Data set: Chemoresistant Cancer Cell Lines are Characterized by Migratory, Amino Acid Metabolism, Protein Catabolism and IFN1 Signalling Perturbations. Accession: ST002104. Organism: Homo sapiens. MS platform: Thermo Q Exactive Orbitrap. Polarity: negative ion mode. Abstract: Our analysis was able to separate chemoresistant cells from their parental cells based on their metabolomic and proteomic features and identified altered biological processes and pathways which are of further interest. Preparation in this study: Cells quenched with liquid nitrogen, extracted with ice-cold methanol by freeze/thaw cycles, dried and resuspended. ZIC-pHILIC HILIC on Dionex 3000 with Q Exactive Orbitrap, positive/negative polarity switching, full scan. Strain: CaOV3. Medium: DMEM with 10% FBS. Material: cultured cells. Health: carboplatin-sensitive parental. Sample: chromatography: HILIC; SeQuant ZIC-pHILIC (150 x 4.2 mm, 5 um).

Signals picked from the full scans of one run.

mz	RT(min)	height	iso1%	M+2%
299.8798	15.72	1.2e6	-	-
460.7656	15.72	1.2e6	-	-
482.7257	15.72	1.1e6	-	-
526.7375	15.72	1.1e6	-	-
508.7718	15.72	1.1e6	-	-
520.7211	15.72	1.1e6	-	-
574.7427	15.72	9.9e5	-	-
354.8017	15.72	9.7e5	-	-
576.7405	15.72	8.9e5	-	-
244.9336	15.72	7.2e5	-	-
114.9540	15.72	6.5e5	-	-
224.9909	15.72	6.4e5	-	-
262.8415	15.72	5.9e5	-	-
306.8529	15.73	4.3e6	-	-
186.9752	15.73	3.4e6	-	-
142.9304	15.73	3.2e6	-	-
298.8399	15.73	3.0e6	-	-
362.8142	15.73	2.6e6	-	-
252.9470	15.73	2.5e6	-	-
160.9411	15.73	2.4e6	-	-
402.8070	15.73	2.4e6	-	-
516.7836	15.73	2.2e6	-	-
183.9625	15.73	2.1e6	-	-
470.7751	15.73	2.0e6	-	-
131.0347	15.73	1.9e6	-	-
188.9723	15.73	1.5e6	-	-
510.7672	15.73	1.3e6	-	-
450.8127	15.73	1.3e6	-	-
300.8370	15.73	1.2e6	-	-
622.7494	15.73	1.2e6	-	-
388.8380	15.73	1.2e6	-	-
310.9059	15.73	1.1e6	-	-
556.7760	15.73	1.1e6	-	-
279.9165	15.73	1.0e6	-	-
281.9135	15.73	9.8e5	-	-
452.8098	15.73	9.7e5	-	-
406.8014	15.73	9.5e5	-	-
366.8091	15.73	8.9e5	-	-
174.9777	15.73	7.7e5	-	-
624.7461	15.73	6.8e5	-	-
166.9498	15.73	6.6e5	-	-
129.0385	15.73	6.1e5	-	-
472.7729	15.73	6.0e5	-	-
390.8358	15.73	5.9e5	-	-
682.7028	15.73	5.8e5	-	-
259.1076	15.73	5.5e5	-	-
410.8199	15.75	4.3e6	-	-
344.8485	15.75	3.6e6	-	-
138.8598	15.75	3.2e6	-	-
412.8167	15.75	2.7e6	-	-
346.8456	15.75	2.4e6	-	-
221.9581	15.75	2.2e6	-	-
176.8255	15.75	1.7e6	-	-
89.0168	15.75	1.7e6	-	-
242.8782	15.75	1.6e6	-	-
518.7815	15.75	1.4e6	-	-
405.8430	15.75	1.2e6	-	-
496.8001	15.75	1.1e6	-	-
558.7752	15.75	1.0e6	-	-
292.9393	15.75	9.9e5	-	-
224.9158	15.75	9.6e5	-	-
345.8884	15.75	9.6e5	-	-
308.8502	15.75	9.2e5	-	-
130.0587	15.75	7.1e5	-	-
208.9567	15.75	6.9e5	-	-
664.7380	15.75	5.7e5	-	-
337.8754	15.75	5.6e5	-	-
289.9047	15.75	5.5e5	-	-
288.8868	15.76	4.0e6	-	-
564.7892	15.76	2.7e6	-	-
498.8174	15.76	2.6e6	-	-
436.8437	15.76	2.4e6	-	-
287.9298	15.76	2.2e6	-	-
330.8797	15.76	1.9e6	-	-
220.9183	15.76	1.8e6	-	-
393.8937	15.76	1.8e6	-	-
460.8223	15.76	1.6e6	-	-
327.9225	15.76	1.6e6	-	-
414.8617	15.76	1.6e6	-	-
604.7827	15.76	1.2e6	-	-
89.0317	15.76	1.1e6	-	-
229.0324	15.76	1.1e6	-	-
289.9262	15.76	1.1e6	-	-
89.0142	15.76	1.1e6	-	-
710.7462	15.76	1.0e6	-	-
489.3024	15.76	9.8e5	-	-
372.8574	15.76	9.8e5	-	-
222.9150	15.76	9.1e5	-	-
131.9831	15.76	8.6e5	-	-
254.9443	15.76	8.2e5	-	-
332.8761	15.76	7.5e5	-	-
670.7540	15.76	7.4e5	-	-
566.7867	15.76	7.3e5	-	-
131.0822	15.76	5.8e5	-	-
134.8944	15.78	2.9e6	-	-
139.0010	15.78	1.9e6	-	-
343.8782	15.78	1.5e6	-	-
406.9163	15.78	1.4e6	-	-
500.8155	15.78	1.3e6	-	-
194.9884	15.78	1.3e6	-	-
376.8645	15.78	1.1e6	-	-
499.8577	15.78	9.3e5	-	-
358.9106	15.78	9.2e5	-	-
433.8865	15.78	8.5e5	-	-
396.8606	15.78	8.0e5	-	-
244.9649	15.78	7.6e5	-	-
344.8772	15.78	6.7e5	-	-
223.9548	15.78	6.6e5	-	-
261.1369	15.78	6.3e5	-	-
314.8998	15.78	6.1e5	-	-
416.8607	15.78	5.8e5	-	-
278.9704	15.78	5.6e5	-	-
212.9988	15.80	3.9e6	-	-
340.9447	15.80	2.1e6	-	-
174.0879	15.80	1.8e6	-	-
145.0618	15.80	1.6e6	-	-
189.9424	15.80	1.6e6	-	-
89.0188	15.80	1.5e6	-	-
274.9737	15.80	1.4e6	-	-
169.0094	15.80	1.3e6	-	-
219.9812	15.80	1.2e6	-	-
178.9935	15.80	1.1e6	-	-
428.8987	15.80	9.6e5	-	-
128.0714	15.80	8.7e5	-	-
143.0346	15.80	7.2e5	-	-
186.0380	15.80	6.5e5	-	-
99.0085	15.80	5.5e5	-	-
484.8492	15.81	4.8e6	-	-
356.9033	15.81	4.6e6	-	-
441.8992	15.81	4.0e6	-	-
546.8220	15.81	4.0e6	-	-
148.9831	15.81	3.3e6	-	-
300.9524	15.81	3.0e6	-	-
824.7238	15.81	2.9e6	-	-
718.7595	15.81	2.7e6	-	-
547.8632	15.81	2.6e6	-	-
150.9985	15.81	2.6e6	-	-
201.0377	15.81	2.5e6	-	-
161.9935	15.81	1.9e6	-	-
549.8729	15.81	1.6e6	-	-
652.7861	15.81	1.5e6	-	-
525.8816	15.81	1.4e6	-	-
236.0206	15.81	1.3e6	-	-
158.0068	15.81	1.3e6	-	-
930.6888	15.81	1.2e6	-	-
118.0507	15.81	1.2e6	-	-
503.8991	15.81	1.0e6	-	-
223.1312	15.81	1.0e6	-	-
190.9546	15.81	9.9e5	-	-
802.7418	15.81	9.1e5	-	-
389.8762	15.81	9.0e5	-	-
96.9879	15.81	8.9e5	-	-
348.3874	15.81	8.7e5	-	-
488.3075	15.81	8.3e5	-	-
276.0129	15.81	8.2e5	-	-
384.9345	15.81	8.1e5	-	-
341.9845	15.81	7.9e5	-	-
256.9263	15.81	7.4e5	-	-
185.9711	15.81	7.2e5	-	-
908.7059	15.81	7.1e5	-	-
284.9578	15.81	6.6e5	-	-
696.7775	15.81	6.1e5	-	-
150.9620	15.81	6.0e5	-	-
375.9277	15.83	5.0e6	-	-
367.8809	15.83	4.3e6	-	-
440.8862	15.83	3.4e6	-	-
207.9893	15.83	3.2e6	-	-
114.0169	15.83	2.9e6	-	-
283.2637	15.83	1.7e6	-	-
462.8675	15.83	1.7e6	-	-
419.9178	15.83	1.7e6	-	-
154.0620	15.83	1.6e6	-	-
590.8130	15.83	1.4e6	-	-
179.9887	15.83	1.0e6	-	-
103.0398	15.83	1.0e6	-	-
587.8551	15.83	9.2e5	-	-
568.8311	15.83	8.9e5	-	-
175.0468	15.83	8.7e5	-	-
190.9432	15.83	8.5e5	-	-
713.4727	15.83	8.4e5	52	-
497.8807	15.83	7.9e5	-	-
313.9535	15.83	7.6e5	-	-
203.1548	15.83	7.4e5	-	-
653.8272	15.83	6.8e5	-	-
208.0199	15.83	6.8e5	-	-
164.9638	15.83	5.7e5	-	-
100.0014	15.83	5.6e5	-	-
524.8668	15.83	5.5e5	-	-
482.9311	15.83	5.5e5	-	-
378.8850	15.84	4.5e6	-	-
247.9819	15.84	3.7e6	-	-
112.9853	15.84	3.2e6	-	-
481.8916	15.84	2.3e6	-	-
179.0557	15.84	2.1e6	-	-
197.9990	15.84	1.5e6	-	-
271.0034	15.84	1.3e6	-	-
484.9392	15.84	8.3e5	-	-
309.9558	15.84	8.2e5	-	-
256.9627	15.84	8.1e5	-	-
214.9546	15.84	7.6e5	-	-
